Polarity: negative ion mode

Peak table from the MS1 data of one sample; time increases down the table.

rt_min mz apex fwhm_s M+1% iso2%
18.40 332.799 9.1e0 4 - -
18.41 103.922 2.0e1 5 - -
18.41 180.900 1.2e1 3 - -
18.41 260.869 6.1e0 3 - -
18.41 253.844 6.1e0 5 - -
18.42 152.897 2.4e1 5 - -
18.43 130.891 9.1e0 10 - -
18.43 101.942 1.0e1 6 - -
18.43 580.682 5.1e0 5 - -
18.44 307.854 3.9e1 10 - -
18.44 215.872 7.1e0 5 - -
18.45 218.871 3.4e1 10 - -
18.45 262.857 3.2e1 4 - -
18.48 156.897 1.2e1 11 - -
18.48 105.935 8.6e0 9 - -
18.48 260.846 5.1e0 4 - -
18.49 186.883 7.1e0 6 - -
18.49 469.793 1.4e1 5 - -
18.50 307.861 2.9e1 8 - -
18.50 160.898 1.2e1 3 - -
18.50 658.631 9.2e0 4 - -
18.50 582.700 6.1e0 3 - -
18.51 352.855 2.5e1 7 - -
18.52 162.893 1.7e1 5 - -
18.52 118.995 1.1e1 9 - -
18.52 505.692 6.1e0 5 - -
18.53 145.932 2.4e1 5 - -
18.53 262.861 2.3e1 3 - -
18.53 336.795 7.1e0 5 - -
18.53 138.017 5.1e0 6 - -
18.54 210.949 6.6e0 8 - -
18.55 480.728 6.7e0 6 - -
18.55 451.793 5.1e0 7 - -
18.56 105.939 9.7e0 4 - -
18.56 504.726 5.1e0 4 - -
18.57 171.878 6.1e0 8 - -
18.57 206.921 5.7e0 5 - -
18.58 218.867 2.0e1 5 - -
18.59 162.897 2.0e1 2 - -
18.60 217.863 3.3e1 8 - -
18.60 162.988 2.0e1 5 - -
18.60 145.936 1.7e1 7 - -
18.60 336.863 1.0e1 7 - -
18.60 183.016 2.0e1 19 - -
18.60 521.726 6.1e0 4 - -
18.61 174.884 1.7e1 3 - -
18.62 218.871 3.1e1 5 - -
18.62 469.790 1.5e1 4 - -
18.64 117.936 8.1e0 3 - -
18.64 142.945 5.1e0 6 - -
18.65 465.778 7.1e0 5 - -
18.65 363.790 5.1e0 5 - -
18.66 152.899 1.7e1 6 - -
18.67 145.931 1.5e1 6 - -
18.67 146.895 7.6e0 4 - -
18.68 218.867 1.4e1 4 - -
18.69 129.886 7.6e0 8 - -
18.71 134.987 1.0e1 8 - -
18.71 151.918 8.1e0 5 - -
18.71 210.955 6.1e0 6 - -
18.72 307.859 1.6e1 5 - -
18.72 253.835 6.1e0 5 - -
18.72 144.901 5.1e0 6 - -
18.74 467.775 9.1e0 6 - -
18.74 178.978 8.1e0 4 - -
18.74 541.730 7.1e0 4 - -
18.74 553.689 5.1e0 3 - -
18.75 162.893 2.0e1 7 - -
18.76 262.867 1.8e1 6 - -
18.76 161.897 1.0e1 6 - -
18.77 152.902 1.7e1 6 - -
18.77 206.922 6.5e0 9 - -
18.78 156.901 1.2e1 6 - -
18.82 159.894 1.1e1 9 - -
18.82 173.872 2.3e1 6 - -
18.82 263.868 2.2e1 8 - -
18.82 262.861 2.1e1 3 - -
18.84 125.880 5.1e0 3 - -
18.84 101.952 5.1e0 5 - -
18.86 105.939 7.9e0 2 - -
18.87 137.013 4.8e1 8 - -
18.87 262.864 1.9e1 6 - -
18.87 307.855 1.6e1 4 - -
18.87 533.738 5.1e0 5 - -
18.87 335.800 9.0e0 3 - -
18.88 146.939 2.4e1 5 - -
18.88 218.871 1.5e1 5 - -
18.90 162.986 1.9e1 11 - -
18.90 117.933 6.1e0 6 - -
18.91 162.981 1.7e1 5 - -
18.91 262.858 1.7e1 4 - -
18.91 134.989 1.6e1 4 - -
18.91 352.848 1.5e1 3 - -
18.91 174.885 8.1e0 4 - -
18.91 129.882 6.1e0 5 - -
18.92 102.949 4.3e1 4 - -
18.92 159.891 8.1e0 3 - -
18.92 136.910 8.1e0 7 - -
18.92 144.902 7.1e0 4 - -
18.93 146.942 2.9e1 4 - -
